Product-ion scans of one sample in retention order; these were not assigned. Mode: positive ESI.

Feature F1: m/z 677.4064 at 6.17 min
Strong, 33-100%: [337.1070 365.1348]
Medium, 8-33%: [338.1053 366.1378 677.4083]
Weak, 0-8%: [89.1086 133.0842 139.0141 160.9877 164.9284 243.1012 260.9323 262.9023 271.1547 330.8635 339.1064 343.1675 348.8737 362.9213 367.1427 385.9492 415.8181 417.0785 474.4776 476.7021 479.0388 479.0794 485.9298 517.2916 524.7945 526.7667 536.9905 564.9786 631.3929 632.4126 638.9185]

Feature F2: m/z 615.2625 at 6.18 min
Strong, 33-100%: [337.1017]
Medium, 8-33%: [227.2024 338.1128]
Weak, 0-8%: [203.1053 286.7770 296.8267 300.9046 315.1731 337.0270 339.9118 365.1325 378.0207 398.2458 411.0416 427.0952 434.8509 444.9445 471.1343 521.0179 562.3597 571.0145 572.1876 584.4103 612.1767]

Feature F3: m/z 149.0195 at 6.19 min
Strong, 33-100%: [105.0331]
Medium, 8-33%: [85.8875 121.0313]

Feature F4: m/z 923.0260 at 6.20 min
Strong, 33-100%: [677.9761 789.9905 923.0147]
Medium, 8-33%: [246.9187 247.9300 299.9339 319.9364 320.9182 321.9310 339.9450 453.9521 454.9308 545.9538 565.9586 566.9686 657.9694 678.9871 790.9889]
Weak, 0-8%: [166.0292 189.9520 227.9254 266.9374 277.9320 289.9159 329.1248 337.1071 350.3066 453.9936 484.9473 543.9500 545.9891 574.7116 655.9814 675.9769 769.9839 808.0184]

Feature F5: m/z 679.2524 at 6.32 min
Strong, 33-100%: [337.1043 365.1373]
Medium, 8-33%: [338.1133 366.1391]
Weak, 0-8%: [233.0751 243.0854 244.1005 261.1125 282.7712 293.2087 296.8822 306.8436 314.8847 324.3436 325.1832 325.2371 336.8574 337.0255 337.3454 338.0457 339.1131 345.2453 367.1404 383.0862 399.1140 405.1096 430.9502 489.8598 490.5052 504.7257 509.4744 565.2888 615.0204 657.8941 672.5316 677.4030]

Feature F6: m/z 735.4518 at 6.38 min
Strong, 33-100%: [735.4504]
Medium, 8-33%: [689.4545]
Weak, 0-8%: [87.0373 105.0327 153.0965 198.0867 251.0767 327.1931 337.1142 357.0356 365.1380 394.9347 423.1037 423.1299 452.0384 455.7394 473.2581 477.8231 482.9465 505.0302 518.9373 531.0316 543.2172 573.3611 585.1345 587.3663 633.4010 649.0495 679.3924 685.0453 686.2176 687.6658 689.3650 690.8520 691.0396 693.5970]

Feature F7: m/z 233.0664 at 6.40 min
Strong, 33-100%: [105.0332 188.9265 188.9567 197.0117 198.0170 199.8588 205.1077]

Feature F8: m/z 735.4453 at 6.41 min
Strong, 33-100%: [735.4491]
Weak, 0-8%: [87.0405 168.0741 287.1227 301.0190 396.2739 396.8060 404.8592 413.9245 417.2640 434.8390 435.0580 436.3028 440.8590 443.2086 453.8403 470.0298 479.2907 480.8558 540.7438 543.8029 549.9102 559.1779 587.9747 617.0203 621.0272 631.3699 643.4415 659.5491 668.9756 689.4504 690.4575 691.4448 692.3395 731.4856 733.5554]

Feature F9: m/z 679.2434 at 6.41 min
Strong, 33-100%: [337.1041 365.1350]
Medium, 8-33%: [338.1043 366.1359 589.4363]
Weak, 0-8%: [158.9622 186.9171 216.1043 226.9166 244.1037 266.8783 284.8706 303.1204 324.8301 335.1949 337.0662 338.1456 339.1002 358.9841 365.2088 367.0399 367.1542 384.8418 392.8778 448.7613 452.2555 460.1031 486.0121 538.1033 580.2568 617.0613 633.9166 640.8774 655.4114 677.4056 677.5763]

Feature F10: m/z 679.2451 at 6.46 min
Strong, 33-100%: [337.1019 365.1356]
Medium, 8-33%: [366.1390 367.1419]
Weak, 0-8%: [164.9353 170.9435 184.0692 209.1003 218.0245 221.0147 234.0769 243.0993 261.9272 268.8903 337.7388 338.1116 339.1173 339.2065 356.9819 365.8505 368.1658 370.9203 382.8769 447.0039 451.0598 524.7020 557.7203 561.0222 593.3765 630.6812 631.4008 637.4590 640.9586 676.9460 677.3913 677.4296]

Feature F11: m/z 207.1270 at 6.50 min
Strong, 33-100%: [165.1131 207.1255]
Medium, 8-33%: [83.0610 166.0979]
Weak, 0-8%: [105.0322 124.0910 147.1766 147.8897 148.0847 148.9482 160.9928 165.1369 167.0822 183.9240 190.0963]

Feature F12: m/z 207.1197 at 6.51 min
Strong, 33-100%: [148.0870 165.1148 166.0972]
Medium, 8-33%: [97.0658 123.0787 124.0819 124.0988 167.1044]

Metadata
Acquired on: maXis
Run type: blank
Title: Danone fermentation study
